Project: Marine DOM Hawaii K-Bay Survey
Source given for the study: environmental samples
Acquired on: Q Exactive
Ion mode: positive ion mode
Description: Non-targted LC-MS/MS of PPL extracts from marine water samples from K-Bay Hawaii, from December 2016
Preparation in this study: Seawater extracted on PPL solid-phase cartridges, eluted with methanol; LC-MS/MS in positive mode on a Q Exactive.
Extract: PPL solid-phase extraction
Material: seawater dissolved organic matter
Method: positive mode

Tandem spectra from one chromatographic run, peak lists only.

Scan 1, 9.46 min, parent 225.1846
81.0701; 16 / 95.0492; 8 / 95.0856; 18 / 107.0856; 8 / 109.0649; 49
109.1013; 48 / 123.0805; 17 / 123.1169; 11 / 137.0961; 100 / 138.0995; 13
149.1326; 19 / 151.1119; 10 / 189.1638; 12 / 207.1745; 12

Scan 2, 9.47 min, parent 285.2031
254.2475; 1 / 268.2636; 1 / 285.2035; 100

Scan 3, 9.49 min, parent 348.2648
81.0699; 65 / 89.0598; 70 / 91.0544; 72 / 95.0855; 68 / 107.0857; 83
109.1011; 73 / 119.0854; 85 / 133.1012; 61 / 135.0806; 59 / 213.0761; 70
285.1849; 65 / 313.1803; 63 / 330.3153; 100 / 331.1915; 99

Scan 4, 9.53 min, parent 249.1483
115.0753; 3 / 119.0855; 5 / 147.0805; 14 / 147.1167; 2 / 148.0839; 2
161.0420; 3 / 165.0912; 4 / 175.0579; 4 / 175.0756; 6 / 187.1483; 2
193.0860; 8 / 231.1384; 4 / 231.1738; 2 / 249.1488; 100

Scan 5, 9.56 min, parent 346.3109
91.0542; 3 / 114.1278; 26 / 129.0182; 68 / 139.0026; 6 / 157.0134; 10
163.1119; 2 / 185.0809; 27 / 233.1901; 29 / 234.1937; 6 / 328.2992; 3
346.3113; 100

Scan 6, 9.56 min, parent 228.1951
81.0701; 44 / 83.0857; 41 / 93.0700; 15 / 95.0856; 100 / 97.1013; 31
109.1013; 68 / 111.0806; 13 / 119.0856; 17 / 123.1168; 12 / 133.1012; 23
151.1482; 12 / 175.1482; 66 / 176.1517; 13 / 193.1587; 27

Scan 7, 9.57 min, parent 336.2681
109.1012; 1 / 127.0365; 1 / 147.0804; 1 / 172.1331; 1 / 173.1170; 1
336.2683; 100

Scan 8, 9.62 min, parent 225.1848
81.0701; 8 / 85.1013; 6 / 95.0492; 15 / 95.0856; 57 / 96.0889; 5
97.0649; 10 / 109.0650; 7 / 109.1013; 11 / 113.0598; 8 / 123.0805; 100
123.1167; 10 / 124.0839; 11 / 189.1639; 6 / 207.1745; 7

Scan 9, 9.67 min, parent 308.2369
85.0649; 1 / 185.1536; 23 / 186.1570; 4 / 193.1222; 1 / 267.1776; 1
272.2084; 1 / 308.2365; 100

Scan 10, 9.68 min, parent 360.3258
81.0699; 1 / 95.0856; 1 / 98.9843; 1 / 113.1324; 1 / 114.1278; 8
126.1278; 1 / 135.0804; 4 / 166.1229; 1 / 247.2058; 2 / 248.2011; 2
278.2477; 1 / 342.3146; 1 / 343.0732; 1 / 360.3261; 100

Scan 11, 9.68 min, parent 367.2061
81.0699; 1 / 95.0858; 1 / 107.0856; 1 / 109.1012; 1 / 133.0647; 1
327.1931; 2 / 332.2195; 1 / 337.1576; 2 / 349.2748; 1 / 350.2845; 22
351.1753; 2 / 352.1823; 6 / 353.1861; 3 / 367.2062; 100

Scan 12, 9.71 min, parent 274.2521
81.0700; 1 / 95.0855; 1 / 109.1014; 1 / 133.1010; 1 / 161.0421; 1
175.0577; 1 / 201.0738; 1 / 215.0887; 1 / 215.1443; 1 / 257.1577; 1
257.1899; 1 / 274.2524; 100

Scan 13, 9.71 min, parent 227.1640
81.0701; 29 / 83.0857; 23 / 93.0700; 30 / 95.0856; 100 / 107.0856; 41
109.1013; 94 / 121.1012; 49 / 123.1168; 44 / 135.1168; 38 / 139.0753; 64
149.1326; 35 / 151.1482; 50 / 153.0911; 30 / 191.1794; 35

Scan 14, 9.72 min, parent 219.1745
105.0700; 2 / 119.0857; 3 / 121.1011; 3 / 133.1014; 3 / 145.1011; 3
159.1169; 3 / 161.1325; 4 / 163.0752; 3 / 173.1324; 3 / 201.1275; 3
201.1639; 4 / 203.1432; 15 / 204.1468; 3 / 219.1745; 100

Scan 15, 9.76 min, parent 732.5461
99.0804; 4 / 101.0962; 4 / 115.0754; 13 / 117.0910; 100 / 118.0945; 6
175.1330; 37 / 176.1366; 3 / 233.1749; 11 / 291.2166; 3 / 447.3474; 7

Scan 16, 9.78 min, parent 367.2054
81.0701; 1 / 95.0855; 1 / 107.0858; 2 / 109.1012; 1 / 121.1012; 2
327.1559; 2 / 327.1933; 2 / 337.1577; 2 / 349.2725; 1 / 350.2848; 37
351.1747; 1 / 352.1819; 6 / 353.1854; 2 / 367.2062; 100

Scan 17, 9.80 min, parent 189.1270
119.0856; 7 / 133.1014; 5 / 143.0856; 5 / 145.1012; 13 / 147.0803; 4
147.1168; 7 / 149.0232; 6 / 156.0935; 31 / 157.0968; 5 / 159.1169; 16
171.1169; 71 / 172.1203; 13 / 174.1043; 5 / 189.1274; 100

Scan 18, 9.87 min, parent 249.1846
95.0855; 8 / 107.0855; 11 / 133.1011; 13 / 147.1168; 13 / 163.1481; 17
173.1325; 12 / 177.1637; 9 / 189.1637; 11 / 203.1795; 15 / 207.1743; 10
213.1638; 39 / 214.1672; 10 / 231.1743; 23 / 249.1847; 100

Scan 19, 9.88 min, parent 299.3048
282.2787; 100 / 283.2820; 27 / 299.3051; 6

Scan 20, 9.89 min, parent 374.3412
83.0858; 1 / 85.1013; 12 / 95.0855; 1 / 114.1278; 10 / 115.1313; 1
126.1277; 2 / 127.1481; 1 / 135.0804; 3 / 166.1227; 2 / 248.2006; 1
261.2211; 2 / 292.2631; 2 / 356.3321; 2 / 374.3427; 100

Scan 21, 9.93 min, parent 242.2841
77.0058; 1 / 81.0701; 2 / 83.0857; 1 / 85.1013; 2 / 95.0856; 2
97.1012; 1 / 109.1013; 2 / 111.1165; 1 / 123.1169; 1 / 137.1324; 1
183.1169; 1 / 197.1327; 1 / 225.1278; 1 / 242.2843; 100

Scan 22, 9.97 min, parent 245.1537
81.0701; 12 / 83.0857; 6 / 87.0442; 6 / 91.0543; 22 / 95.0492; 7
97.1013; 5 / 105.0334; 8 / 127.0754; 14 / 159.1169; 37 / 160.1205; 6
163.0754; 7 / 185.1327; 9 / 227.1432; 21 / 245.1535; 100

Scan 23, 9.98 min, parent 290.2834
95.0855; 1 / 109.1012; 1 / 134.0961; 1 / 135.1041; 1 / 172.9556; 2
189.0736; 1 / 203.0887; 2 / 231.1385; 1 / 273.1843; 1 / 290.2836; 100

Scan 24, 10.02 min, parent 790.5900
87.0442; 3 / 97.0650; 3 / 99.0805; 6 / 101.0961; 4 / 115.0754; 13
117.0910; 100 / 118.0943; 5 / 175.1329; 36 / 176.1363; 4 / 233.1748; 12
447.3464; 9

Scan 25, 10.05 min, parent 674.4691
103.0754; 18 / 147.1016; 6 / 185.1536; 100 / 186.1570; 12 / 674.4715; 3

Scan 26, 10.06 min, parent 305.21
91.0542; 9 / 95.0856; 10 / 109.1012; 9 / 119.0856; 100 / 120.0889; 12
123.1167; 11 / 141.1273; 11 / 147.0804; 9 / 165.0910; 8 / 199.1700; 11
287.1997; 14 / 288.2672; 9 / 289.1827; 11 / 305.2113; 50

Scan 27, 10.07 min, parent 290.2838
85.1013; 2 / 89.0598; 2 / 95.0856; 1 / 109.1013; 1 / 121.0885; 1
134.0962; 1 / 151.0965; 1 / 158.1178; 1 / 189.0738; 1 / 203.0885; 1
241.1948; 1 / 249.1847; 1 / 273.1848; 1 / 290.2838; 100

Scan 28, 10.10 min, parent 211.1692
81.0701; 28 / 83.0857; 29 / 85.1013; 16 / 95.0855; 88 / 97.1012; 26
109.0648; 22 / 109.1012; 77 / 123.0804; 49 / 123.1168; 32 / 127.0753; 46
137.0961; 15 / 141.0910; 20 / 165.1639; 33 / 211.1693; 100

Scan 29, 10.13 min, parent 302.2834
81.0701; 1 / 95.0856; 1 / 99.0442; 1 / 107.0855; 1 / 109.1012; 1
119.0856; 1 / 121.1012; 1 / 123.1169; 1 / 133.1011; 1 / 243.1747; 1
257.1908; 1 / 285.1843; 1 / 285.2231; 1 / 302.2836; 100

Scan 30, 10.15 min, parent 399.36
86.0966; 31 / 95.0855; 4 / 109.1014; 3 / 185.1644; 4 / 286.2736; 14
287.2762; 3 / 296.2943; 100 / 297.2975; 28 / 381.3359; 6 / 382.3474; 14

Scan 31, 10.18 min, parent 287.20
85.0650; 24 / 109.1013; 8 / 157.1015; 8 / 171.1168; 10 / 173.0964; 8
185.1326; 8 / 213.1277; 16 / 227.1439; 9 / 231.1382; 22 / 259.1691; 35
260.1725; 9 / 269.1894; 27 / 270.1877; 12 / 287.1988; 100

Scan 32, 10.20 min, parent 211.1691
81.0701; 16 / 83.0857; 26 / 85.1013; 20 / 95.0856; 33 / 97.1012; 14
98.9843; 16 / 109.0649; 11 / 109.1013; 56 / 123.0806; 12 / 123.1168; 23
127.0754; 28 / 137.0962; 8 / 165.1639; 25 / 211.1693; 100

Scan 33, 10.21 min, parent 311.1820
98.9842; 7 / 155.0469; 2 / 211.1096; 1 / 267.1723; 1 / 311.1823; 100

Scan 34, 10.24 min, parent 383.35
323.1458; 2 / 343.1316; 40 / 366.3156; 9 / 383.3505; 100

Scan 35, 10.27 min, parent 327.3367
310.3099; 100 / 311.3131; 33 / 327.3370; 6

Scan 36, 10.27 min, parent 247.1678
124.0870; 100 / 125.0907; 8 / 131.0855; 4 / 136.0757; 9 / 148.0879; 10
247.1691; 54

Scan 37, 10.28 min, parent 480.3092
81.0702; 11 / 83.0857; 10 / 95.0857; 14 / 97.1013; 8 / 109.1012; 10
120.0808; 41 / 121.1014; 7 / 135.1171; 6 / 155.0102; 9 / 265.2529; 6
308.2943; 10 / 334.2738; 14 / 339.2899; 100 / 340.2932; 33

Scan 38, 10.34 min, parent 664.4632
87.0442; 23 / 89.0598; 100 / 121.0649; 21 / 131.0703; 9 / 133.0860; 69
147.0806; 13 / 165.0913; 14 / 177.1125; 19 / 233.1901; 27 / 277.2159; 37
278.2196; 8 / 321.2421; 6 / 647.4366; 9 / 664.4616; 6

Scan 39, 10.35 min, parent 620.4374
87.0442; 19 / 89.0598; 100 / 121.0648; 24 / 131.0703; 7 / 133.0859; 73
147.0804; 14 / 165.0911; 17 / 177.1124; 21 / 233.1902; 28 / 277.2159; 40
278.2192; 9 / 321.2420; 9 / 491.2852; 7 / 603.4113; 13

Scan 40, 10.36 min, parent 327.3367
310.3099; 100 / 311.3132; 32 / 327.3366; 6

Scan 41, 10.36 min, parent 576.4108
87.0442; 14 / 89.0598; 100 / 121.0648; 29 / 133.0860; 71 / 147.0805; 14
165.0911; 24 / 177.1124; 22 / 209.1173; 8 / 233.1901; 28 / 277.2159; 40
278.2193; 9 / 447.2588; 12 / 559.3849; 17 / 560.3885; 8

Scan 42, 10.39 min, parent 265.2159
81.0701; 6 / 93.0700; 4 / 95.0856; 100 / 96.0889; 9 / 107.0856; 5
109.1013; 11 / 121.1013; 4 / 123.1168; 4 / 133.1013; 3 / 135.1170; 3
225.1851; 13 / 229.1950; 4 / 265.2163; 26

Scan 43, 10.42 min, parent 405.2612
293.1350; 2 / 405.2615; 100

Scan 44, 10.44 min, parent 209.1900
83.0493; 13 / 83.0857; 6 / 95.0856; 14 / 97.0648; 7 / 107.0856; 6
109.1012; 8 / 111.0805; 19 / 123.0804; 5 / 125.0961; 18 / 135.1168; 11
153.1275; 26 / 167.1432; 31 / 168.1465; 4 / 209.1901; 100

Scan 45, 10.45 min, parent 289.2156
85.0649; 100 / 86.0682; 7 / 109.1012; 4 / 187.1118; 6 / 215.1432; 15
216.1467; 3 / 231.1743; 3 / 271.2053; 21 / 272.2087; 6 / 289.2135; 15

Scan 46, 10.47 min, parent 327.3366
81.0714; 4 / 95.0870; 5 / 109.1027; 5 / 111.0278; 3 / 212.2009; 5
251.1810; 5 / 283.2085; 3 / 310.3098; 100 / 311.3132; 32 / 327.3363; 7

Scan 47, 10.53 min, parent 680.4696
320.2558; 52 / 321.2594; 10 / 327.1412; 5 / 383.2043; 100 / 384.2078; 22

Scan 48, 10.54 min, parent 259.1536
129.0182; 100 / 130.0216; 8 / 185.0809; 10

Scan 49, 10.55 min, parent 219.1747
81.0702; 1 / 107.0856; 1 / 119.0856; 1 / 121.1012; 2 / 133.1012; 1
145.1010; 1 / 148.0885; 1 / 149.0964; 1 / 161.1328; 1 / 175.1485; 1
201.1640; 1 / 203.1432; 16 / 204.1466; 3 / 219.1746; 100

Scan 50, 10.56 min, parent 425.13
85.1012; 4 / 89.0598; 10 / 133.0860; 5 / 172.9556; 6 / 239.1485; 3
246.9924; 4 / 357.1474; 100 / 358.1506; 27 / 384.2078; 11 / 408.3559; 4

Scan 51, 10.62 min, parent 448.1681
320.2558; 100 / 321.2590; 29

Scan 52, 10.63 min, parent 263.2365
81.0701; 73 / 93.0700; 22 / 95.0856; 84 / 107.0856; 19 / 109.1013; 52
121.1012; 24 / 123.1169; 27 / 133.1012; 21 / 135.1167; 16 / 147.1169; 19
161.1326; 18 / 163.1485; 14 / 245.2265; 40 / 263.2367; 100

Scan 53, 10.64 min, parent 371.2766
95.0855; 1 / 109.1013; 1 / 331.2065; 4 / 355.2290; 1 / 371.2770; 100

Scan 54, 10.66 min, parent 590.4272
85.1013; 20 / 87.0442; 14 / 89.0598; 100 / 121.0648; 28 / 133.0859; 70
147.0804; 10 / 149.0962; 8 / 165.0911; 16 / 177.1123; 21 / 247.2057; 21
291.2315; 32 / 292.2355; 6 / 447.2587; 7 / 573.4016; 11

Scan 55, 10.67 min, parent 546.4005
85.1013; 21 / 87.0441; 13 / 89.0597; 100 / 121.0647; 37 / 133.0858; 74
147.0803; 12 / 165.0910; 26 / 177.1122; 21 / 209.1171; 13 / 247.2055; 27
291.2312; 35 / 335.2574; 8 / 403.2324; 20 / 529.3732; 18

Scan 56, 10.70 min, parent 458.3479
85.1013; 28 / 89.0598; 98 / 121.0648; 82 / 133.0859; 75 / 147.0804; 13
165.0911; 57 / 177.1124; 12 / 209.1172; 24 / 247.2056; 21 / 291.2313; 22
315.1800; 100 / 316.1834; 24 / 441.3215; 26 / 442.3247; 10

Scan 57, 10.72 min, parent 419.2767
83.0106; 1 / 95.0857; 1 / 101.0710; 1 / 155.0681; 1 / 171.0629; 1
171.1387; 1 / 173.0790; 1 / 293.1351; 2 / 379.2265; 1 / 419.2768; 100

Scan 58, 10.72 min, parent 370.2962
85.1013; 28 / 86.0966; 8 / 89.0598; 35 / 93.0700; 9 / 121.0648; 79
122.0682; 7 / 133.0859; 23 / 139.0753; 9 / 165.0911; 59 / 166.0946; 7
227.1279; 100 / 228.1313; 15 / 259.0573; 11 / 329.1871; 12

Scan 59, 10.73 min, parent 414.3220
85.1014; 22 / 89.0598; 54 / 93.0700; 10 / 119.0857; 9 / 121.0648; 68
133.0860; 29 / 147.0806; 7 / 165.0912; 46 / 177.1126; 8 / 209.1171; 13
271.1539; 100 / 272.1572; 17 / 357.1478; 11 / 397.2972; 10

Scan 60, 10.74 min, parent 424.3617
85.0997; 5 / 89.0582; 21 / 133.0841; 15 / 177.1125; 3 / 239.1489; 10
357.1474; 100 / 407.3388; 6

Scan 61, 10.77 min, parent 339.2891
81.0701; 20 / 83.0857; 22 / 95.0856; 44 / 97.1013; 20 / 109.1013; 100
121.1012; 25 / 123.1168; 45 / 137.0961; 32 / 149.1326; 31 / 151.1482; 44
163.1482; 19 / 321.2786; 74 / 322.2824; 24 / 339.2885; 31

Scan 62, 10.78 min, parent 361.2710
129.0182; 100 / 130.0215; 7 / 139.0025; 4 / 157.0133; 7 / 185.0808; 44
186.0842; 6 / 361.2716; 21

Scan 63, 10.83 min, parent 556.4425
85.1013; 17 / 87.0442; 9 / 89.0598; 100 / 90.0630; 4 / 97.1013; 4
111.1168; 4 / 117.0910; 7 / 133.0859; 55 / 177.1122; 17 / 257.2474; 6
301.2736; 3 / 371.2280; 4 / 447.3473; 3 / 539.4160; 7

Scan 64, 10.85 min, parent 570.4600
85.1013; 25 / 87.0442; 6 / 89.0598; 100 / 113.1324; 4 / 117.0911; 6
133.0860; 67 / 134.0891; 4 / 177.1124; 21 / 221.1381; 4 / 316.2245; 17
318.2392; 4 / 371.2280; 11 / 447.3472; 5 / 553.4315; 8

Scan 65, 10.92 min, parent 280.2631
81.0701; 86 / 83.0857; 53 / 95.0856; 100 / 97.1013; 49 / 107.0857; 27
109.1013; 77 / 121.1013; 36 / 123.1169; 40 / 133.1012; 31 / 147.1170; 26
245.2264; 70 / 263.2369; 89 / 264.2401; 25 / 280.2624; 73

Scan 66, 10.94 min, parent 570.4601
85.1014; 19 / 87.0443; 7 / 89.0599; 100 / 90.0632; 4 / 117.0910; 5
133.0860; 71 / 134.0894; 4 / 177.1123; 24 / 183.2102; 4 / 221.1377; 4
283.1752; 4 / 371.2277; 11 / 447.3470; 6 / 553.4323; 5

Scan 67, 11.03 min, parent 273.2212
161.0961; 5 / 189.1274; 3 / 217.1589; 100 / 218.1622; 22 / 273.2210; 35

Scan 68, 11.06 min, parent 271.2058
95.0856; 14 / 109.1013; 8 / 119.0855; 4 / 121.0648; 6 / 145.1012; 5
159.1171; 5 / 169.1014; 4 / 187.1118; 3 / 189.1273; 3 / 197.1326; 8
215.1434; 7 / 243.2107; 8 / 253.1948; 7 / 271.2056; 100

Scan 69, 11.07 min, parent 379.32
81.0700; 27 / 83.0857; 30 / 89.0597; 26 / 95.0856; 43 / 97.1013; 22
109.1012; 100 / 111.1169; 22 / 121.1013; 27 / 123.1168; 45 / 135.1169; 23
149.1329; 22 / 151.1484; 31 / 335.2423; 25 / 379.3217; 76

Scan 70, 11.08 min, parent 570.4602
85.1014; 17 / 87.0442; 10 / 89.0599; 100 / 90.0633; 4 / 109.1011; 5
117.0912; 9 / 133.0860; 59 / 134.0896; 4 / 171.1382; 17 / 177.1124; 21
215.1276; 5 / 371.2292; 7 / 447.3461; 5 / 553.4282; 7

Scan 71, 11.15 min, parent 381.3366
81.0702; 22 / 83.0858; 24 / 87.0442; 40 / 95.0855; 43 / 97.1013; 23
109.1013; 100 / 121.1013; 21 / 123.1169; 43 / 137.0962; 21 / 137.1326; 19
149.1326; 17 / 151.1483; 33 / 363.3263; 54 / 381.3329; 45

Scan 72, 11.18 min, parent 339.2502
81.0702; 1 / 83.0857; 1 / 95.0857; 3 / 97.1010; 1 / 109.1013; 2
111.1168; 1 / 121.1010; 1 / 123.1170; 1 / 177.1276; 1 / 247.2051; 1
299.2382; 1 / 300.0618; 2 / 301.0592; 2 / 339.2505; 100

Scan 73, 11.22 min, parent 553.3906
89.0599; 5 / 133.0860; 4 / 223.0640; 4 / 263.1983; 5 / 285.0096; 4
299.0615; 3 / 313.1804; 100 / 314.1835; 18 / 355.0708; 6 / 553.3923; 44

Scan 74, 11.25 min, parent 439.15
83.0840; 3 / 87.0424; 10 / 95.0837; 6 / 109.0993; 11 / 123.1148; 5
151.1462; 5 / 171.1380; 4 / 357.1477; 3 / 371.1631; 100 / 372.1662; 27
399.2107; 15

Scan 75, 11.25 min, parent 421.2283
85.0996; 4 / 89.0580; 22 / 89.0642; 5 / 133.0839; 15 / 146.9797; 8
149.0214; 6 / 177.1125; 4 / 195.1228; 27 / 321.1436; 6 / 341.2667; 100
342.2702; 27 / 377.3286; 8 / 381.2231; 8 / 421.2346; 20

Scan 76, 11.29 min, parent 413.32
95.0855; 1 / 139.0752; 1 / 265.2169; 2 / 333.2404; 1 / 371.1630; 5
372.1665; 42 / 372.2433; 2 / 373.1620; 17 / 373.2561; 4 / 413.3247; 100

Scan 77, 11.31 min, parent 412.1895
371.1632; 100 / 372.1664; 28

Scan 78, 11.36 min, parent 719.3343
371.1630; 100 / 372.1660; 24 / 719.3353; 25

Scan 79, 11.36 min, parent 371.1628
91.0574; 1 / 371.1631; 100

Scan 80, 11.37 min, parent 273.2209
97.0649; 16 / 107.0856; 2 / 109.1013; 2 / 111.0805; 11 / 123.0804; 3
145.1013; 3 / 149.0963; 4 / 163.1118; 5 / 177.1639; 3 / 189.1637; 4
201.1638; 10 / 202.1672; 2 / 255.2108; 2 / 273.2211; 100

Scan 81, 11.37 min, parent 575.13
371.1631; 100 / 372.1664; 27 / 439.1499; 23 / 440.1541; 7 / 455.3336; 4

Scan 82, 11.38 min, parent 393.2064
89.0421; 5 / 116.0529; 82 / 117.0567; 5 / 156.1384; 4 / 172.1156; 100
173.1189; 12 / 185.1535; 4 / 186.1572; 4 / 204.0878; 23 / 205.0911; 3
353.2659; 3

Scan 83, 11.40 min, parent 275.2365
81.0701; 5 / 95.0856; 9 / 109.1012; 3 / 111.0806; 3 / 123.0805; 19
137.1325; 4 / 149.1325; 2 / 151.1122; 3 / 165.1275; 29 / 166.1308; 4
193.1587; 3 / 201.1639; 5 / 257.2264; 6 / 275.2366; 100

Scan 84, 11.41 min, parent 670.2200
91.0575; 100 / 167.0554; 13 / 225.0432; 22 / 355.0696; 15 / 359.0294; 36
360.0303; 12 / 429.0890; 14 / 446.9726; 71 / 447.9740; 30 / 460.9515; 50
461.9521; 21 / 464.9859; 19 / 478.9614; 28 / 479.9629; 13

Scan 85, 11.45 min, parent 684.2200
87.0442; 9 / 91.0575; 29 / 167.0559; 6 / 225.0431; 5 / 239.0949; 14
285.0093; 28 / 286.0096; 7 / 299.0614; 26 / 300.0620; 5 / 355.0702; 100
356.0707; 39 / 373.0822; 13 / 374.0815; 5 / 605.4233; 20

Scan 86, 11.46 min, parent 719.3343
371.1633; 100 / 372.1665; 20 / 719.3341; 26

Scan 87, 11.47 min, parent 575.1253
371.1632; 100 / 372.1668; 25 / 439.1505; 20 / 440.1531; 6

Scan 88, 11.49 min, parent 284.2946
80.9481; 24 / 90.9768; 30 / 107.9669; 65 / 158.9647; 3 / 175.9545; 9
243.2875; 13 / 284.2960; 100

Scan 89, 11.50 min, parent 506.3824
90.9769; 3 / 371.1631; 99 / 439.1519; 7 / 506.3823; 100

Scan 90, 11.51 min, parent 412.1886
107.9652; 3 / 116.0511; 5 / 172.1154; 7 / 173.1189; 5 / 174.1109; 4
371.1631; 100 / 371.2396; 3 / 372.1665; 28

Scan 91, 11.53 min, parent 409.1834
89.0421; 4 / 116.0529; 77 / 172.1156; 100 / 173.1187; 10 / 204.0878; 20
205.0909; 4
